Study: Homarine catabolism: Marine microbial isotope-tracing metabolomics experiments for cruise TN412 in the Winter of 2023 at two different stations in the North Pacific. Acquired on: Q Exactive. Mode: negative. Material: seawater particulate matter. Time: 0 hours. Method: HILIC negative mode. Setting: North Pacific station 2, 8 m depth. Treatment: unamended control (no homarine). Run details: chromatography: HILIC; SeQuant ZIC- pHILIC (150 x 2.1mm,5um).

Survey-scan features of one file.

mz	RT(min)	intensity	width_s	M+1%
117.020	23.96	1.3e5	5	-
85.028	23.96	1.1e5	45	-
165.066	23.99	5.2e4	7	-
107.060	24.03	4.5e4	23	-
226.873	24.07	4.1e4	19	-
171.138	24.08	4.8e4	20	-
61.036	24.11	4.4e4	25	-
82.016	24.13	6.4e4	57	-
74.019	24.13	4.8e4	16	-
72.992	24.14	4.5e5	23	-
111.055	24.14	3.8e5	19	-
61.017	24.14	2.6e5	7	-
117.020	24.14	1.7e5	18	-
167.057	24.14	1.4e5	44	-
199.062	24.14	1.0e5	8	-
106.016	24.14	9.2e4	25	-
184.072	24.14	7.5e4	29	-
244.903	24.14	7.3e4	14	-
190.918	24.14	6.8e4	5	-
143.035	24.14	6.7e4	34	-
286.889	24.14	5.7e4	12	-
153.049	24.14	5.5e4	23	-
98.043	24.14	5.4e4	41	-
262.095	24.14	4.7e4	13	-
212.131	24.14	4.1e4	8	-
80.013	24.16	7.0e4	18	-
214.933	24.16	5.9e4	22	-
117.029	24.16	5.8e4	16	-
185.083	24.16	4.9e4	6	-
93.033	24.18	3.6e5	90	-
61.988	24.18	6.9e4	21	-
125.046	24.18	4.1e4	8	-
213.074	24.19	1.4e5	6	-
223.083	24.19	7.6e4	28	-
156.056	24.19	5.3e4	37	-
132.029	24.19	5.0e4	29	-
230.105	24.19	4.5e4	10	-
90.018	24.21	9.0e4	10	-
96.044	24.22	8.3e4	30	-
66.017	24.22	6.5e4	43	-
184.036	24.22	5.2e4	21	-
177.078	24.24	1.9e5	111	-
112.998	24.24	8.2e4	60	-
178.025	24.24	6.1e4	28	-
124.003	24.24	5.6e4	9	-
119.035	24.25	9.0e4	31	-
144.019	24.25	6.8e4	20	-
238.949	24.25	5.5e4	66	-
142.061	24.27	8.3e4	24	-
109.014	24.27	7.3e4	19	-
195.088	24.27	6.5e4	13	-
179.046	24.27	6.3e4	27	-
99.027	24.28	1.1e5	31	-
165.077	24.28	9.4e4	41	-
145.025	24.28	6.8e4	7	-
346.877	24.28	6.5e4	7	-
64.005	24.28	5.8e4	42	-
186.067	24.28	5.3e4	13	-
112.003	24.30	2.2e5	23	-
108.056	24.30	1.5e5	41	-
117.045	24.30	9.2e4	19	-
102.055	24.30	9.0e4	27	-
280.906	24.30	8.6e4	22	-
103.003	24.30	8.3e4	24	-
114.030	24.30	8.0e4	27	-
256.911	24.30	7.9e4	17	-
207.088	24.30	7.6e4	47	-
188.046	24.30	7.4e4	22	-
146.054	24.30	7.0e4	7	-
297.886	24.30	6.4e4	10	-
126.066	24.30	6.3e4	39	-
165.066	24.30	5.5e4	25	-
103.014	24.30	4.4e4	13	-
151.070	24.30	4.3e4	9	-
116.024	24.32	3.2e5	73	-
112.039	24.32	3.1e5	49	-
115.014	24.32	2.6e5	34	-
137.046	24.32	2.4e5	34	-
127.014	24.32	2.3e5	30	-
128.034	24.32	2.2e5	49	-
180.041	24.32	1.7e5	32	-
124.014	24.32	1.5e5	35	-
154.025	24.32	1.3e5	32	-
181.073	24.32	9.9e4	25	-
140.034	24.32	8.4e4	30	-
80.000	24.32	8.2e4	39	-
130.014	24.32	7.8e4	29	-
151.025	24.32	7.7e4	24	-
183.041	24.32	7.4e4	35	-
233.068	24.32	6.8e4	21	-
157.025	24.32	6.7e4	19	-
211.084	24.32	5.3e4	11	-
130.050	24.32	4.3e4	9	-
100.003	24.33	4.6e5	23	-
84.008	24.33	4.5e5	39	-
127.050	24.33	4.1e5	31	-
98.035	24.33	3.9e5	57	-
129.030	24.33	3.2e5	31	-
89.013	24.33	2.7e5	90	-
147.030	24.33	1.7e5	19	-
139.014	24.33	1.7e5	35	-
167.046	24.33	1.6e5	25	-
96.019	24.33	1.6e5	14	-
123.030	24.33	1.5e5	48	-
117.020	24.33	1.3e5	13	-
141.066	24.33	1.1e5	39	-
144.029	24.33	9.4e4	29	-
207.052	24.33	8.8e4	54	-
185.046	24.33	8.3e4	29	-
198.052	24.33	7.7e4	30	-
169.061	24.33	7.7e4	31	-
309.894	24.33	7.6e4	5	-
206.068	24.33	7.3e4	25	-
219.088	24.33	7.2e4	35	-
147.019	24.33	6.9e4	18	-
171.040	24.33	6.3e4	36	-
139.062	24.33	6.2e4	30	-
174.041	24.33	6.1e4	43	-
112.027	24.33	5.8e4	27	-
107.011	24.33	5.7e4	12	-
169.025	24.33	5.5e4	10	-
186.051	24.33	5.5e4	19	-
280.898	24.33	5.3e4	11	-
175.025	24.33	5.3e4	22	-
152.034	24.33	5.2e4	18	-
226.073	24.33	4.5e4	14	-
247.912	24.35	9.0e4	10	-
350.868	24.35	6.7e4	8	-
120.027	24.35	6.0e4	25	-
70.029	24.35	5.6e4	33	-
197.068	24.36	7.3e4	34	-
103.029	24.36	6.4e4	37	-
183.052	24.36	5.7e4	6	-
80.013	24.38	7.8e4	6	-
104.034	24.38	5.9e4	19	-
84.021	24.38	5.4e4	43	-
165.049	24.38	5.4e4	18	-
124.998	24.38	4.1e4	15	-
99.008	24.39	8.0e4	12	-
112.985	24.39	6.9e4	16	-
129.055	24.39	5.6e4	50	-
492.828	24.41	6.9e4	6	-
300.894	24.42	8.7e4	6	-
198.078	24.42	6.7e4	34	-
159.040	24.42	5.8e4	27	-
557.817	24.42	4.6e4	5	-
158.035	24.44	1.2e5	48	-
172.051	24.44	9.5e4	18	-
106.016	24.44	9.0e4	12	-
61.988	24.44	8.9e4	21	-
220.084	24.44	8.6e4	37	-
81.008	24.44	7.6e4	27	-
145.040	24.44	6.8e4	38	-
141.965	24.44	6.2e4	20	-
185.057	24.44	4.5e4	12	-
165.041	24.45	1.7e5	67	-
590.803	24.45	6.5e4	5	-
108.008	24.45	5.3e4	27	-
545.810	24.47	1.0e5	6	-
459.841	24.47	9.1e4	6	-
178.073	24.47	6.9e4	5	-
537.822	24.47	6.1e4	6	-
439.845	24.47	5.7e4	5	-
643.786	24.47	5.4e4	4	-
565.806	24.47	5.2e4	6	-
136.039	24.47	4.5e4	37	-
93.020	24.48	8.0e4	17	-
244.084	24.48	6.9e4	27	-
113.023	24.48	6.2e4	16	-
119.048	24.48	6.0e4	12	-
117.029	24.48	5.6e4	19	-
82.048	24.48	5.5e4	6	-
125.071	24.50	7.4e4	25	-
157.061	24.50	6.0e4	26	-
556.806	24.50	5.6e4	5	-
194.068	24.50	4.5e4	5	-
196.072	24.51	7.1e4	42	-
151.062	24.53	1.8e5	41	-
108.027	24.53	1.3e5	30	-
61.998	24.53	1.1e5	10	-
77.013	24.53	8.2e4	23	-
206.057	24.53	6.2e4	6	-
89.023	24.55	1.1e5	49	-
192.041	24.55	9.4e4	5	-
112.022	24.55	7.7e4	13	-
142.962	24.55	7.2e4	12	-
131.045	24.55	6.0e4	37	-
147.019	24.55	6.0e4	8	-
312.903	24.56	2.6e5	24	-
182.955	24.56	1.2e5	13	-
230.068	24.56	6.7e4	95	-
262.908	24.58	3.8e5	16	-
190.062	24.58	1.3e5	32	-
169.051	24.58	5.6e4	7	-
132.019	24.59	1.6e5	37	-
214.081	24.59	1.6e5	40	-
149.054	24.59	1.3e5	32	-
189.041	24.59	1.2e5	22	-
96.027	24.59	1.1e5	31	-
151.014	24.59	7.7e4	32	-
